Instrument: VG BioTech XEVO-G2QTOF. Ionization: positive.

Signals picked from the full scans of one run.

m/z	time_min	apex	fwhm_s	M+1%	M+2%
145.929	13.69	3.5e2	2	-	-
139.963	13.70	5.7e2	7	-	-
136.953	13.70	4.6e2	3	-	-
184.984	13.70	4.4e2	4	-	-
143.957	13.70	5.0e2	1	-	-
156.967	13.72	2.8e2	1	-	-
145.931	13.72	3.0e2	1	-	-
186.959	13.72	6.1e2	1	-	-
158.004	13.72	3.3e2	1	-	-
142.963	13.72	5.2e2	1	-	-
136.949	13.74	3.4e2	1	-	-
143.960	13.75	5.6e2	3	-	-
186.960	13.75	5.5e2	1	-	-
184.983	13.75	3.7e2	2	-	-
117.934	13.75	4.2e2	1	-	-
136.953	13.76	4.1e2	4	-	-
139.959	13.76	3.9e2	0	-	-
143.956	13.77	5.9e2	1	9	40
186.953	13.77	7.1e2	1	-	-
142.956	13.78	4.6e2	1	-	-
142.961	13.78	5.5e2	3	-	-
139.963	13.78	5.1e2	1	-	-
163.937	13.78	4.5e2	1	-	-
145.930	13.78	3.1e2	2	-	-
107.952	13.78	3.2e2	1	-	-
128.950	13.79	6.8e2	6	-	-
186.956	13.79	7.4e2	1	-	-
184.988	13.79	2.9e2	3	-	-
139.959	13.80	3.1e2	1	-	-
97.968	13.82	4.9e2	2	-	-
143.962	13.82	3.6e2	1	-	-
154.969	13.82	3.0e2	1	-	-
142.960	13.82	5.2e2	1	-	-
145.927	13.83	3.1e2	1	-	-
142.961	13.83	5.5e2	1	-	-
145.931	13.84	2.8e2	1	-	-
143.958	13.85	5.5e2	4	-	-
184.984	13.85	3.3e2	1	16	-
136.956	13.86	3.5e2	1	-	-
146.937	13.86	5.0e2	10	-	-
158.002	13.86	3.0e2	3	-	-
139.963	13.86	5.1e2	6	-	-
136.951	13.88	5.6e2	3	-	-
164.946	13.88	3.1e2	3	-	-
184.982	13.88	2.8e2	1	-	-
142.960	13.88	6.3e2	4	-	-
117.935	13.89	3.4e2	1	-	-
182.989	13.89	5.3e2	1	-	-
145.927	13.90	3.5e2	2	-	-
184.986	13.91	3.0e2	1	-	-
146.935	13.91	5.7e2	2	-	-
164.949	13.93	2.9e2	1	-	-
117.931	13.94	3.6e2	1	-	-
139.959	13.94	4.0e2	1	-	-
143.959	13.94	5.6e2	4	8	-
146.938	13.95	5.4e2	3	-	-
97.970	13.95	4.6e2	1	-	-
184.985	13.96	4.5e2	1	-	-
164.945	13.97	2.9e2	1	-	-
146.935	13.98	4.8e2	2	-	-
142.961	14.00	4.9e2	5	-	-
136.953	14.01	4.7e2	14	-	-
143.957	14.02	4.0e2	3	-	-
186.956	14.04	7.5e2	5	-	-
97.968	14.05	3.4e2	2	-	-
136.949	14.05	3.9e2	1	-	-
117.934	14.05	5.3e2	5	-	-
187.965	14.08	2.8e2	1	-	-
184.985	14.08	3.5e2	2	-	-
142.958	14.08	4.2e2	1	-	-
145.930	14.09	4.0e2	2	-	-
146.937	14.09	4.8e2	3	-	-
184.982	14.10	3.4e2	1	-	-
146.934	14.11	3.0e2	1	-	-
186.982	14.11	3.0e2	0	-	-
184.986	14.11	3.2e2	1	-	-
142.961	14.12	4.9e2	3	-	-
117.936	14.12	3.1e2	1	-	-
182.978	14.13	3.5e2	1	-	-
143.959	14.13	5.4e2	5	-	-
164.946	14.13	3.2e2	1	-	-
258.891	14.14	3.0e2	1	-	-
145.930	14.14	4.2e2	3	-	-
117.935	14.16	4.0e2	2	-	-
145.927	14.16	3.7e2	2	-	-
136.955	14.16	3.5e2	1	-	-
184.982	14.17	2.8e2	2	-	-
97.968	14.17	3.8e2	4	-	-
161.970	14.18	3.0e2	1	-	-
146.938	14.19	3.9e2	1	-	-
186.953	14.19	6.4e2	1	-	-
145.931	14.20	4.9e2	2	-	-
139.963	14.20	4.0e2	3	-	-
159.968	14.21	6.5e2	2	10	19
145.926	14.21	3.3e2	2	-	-
159.973	14.22	3.3e2	2	-	-
146.936	14.22	4.4e2	2	-	-
184.988	14.22	4.0e2	1	-	-
145.928	14.23	4.5e2	1	-	-
117.934	14.23	4.9e2	3	-	-
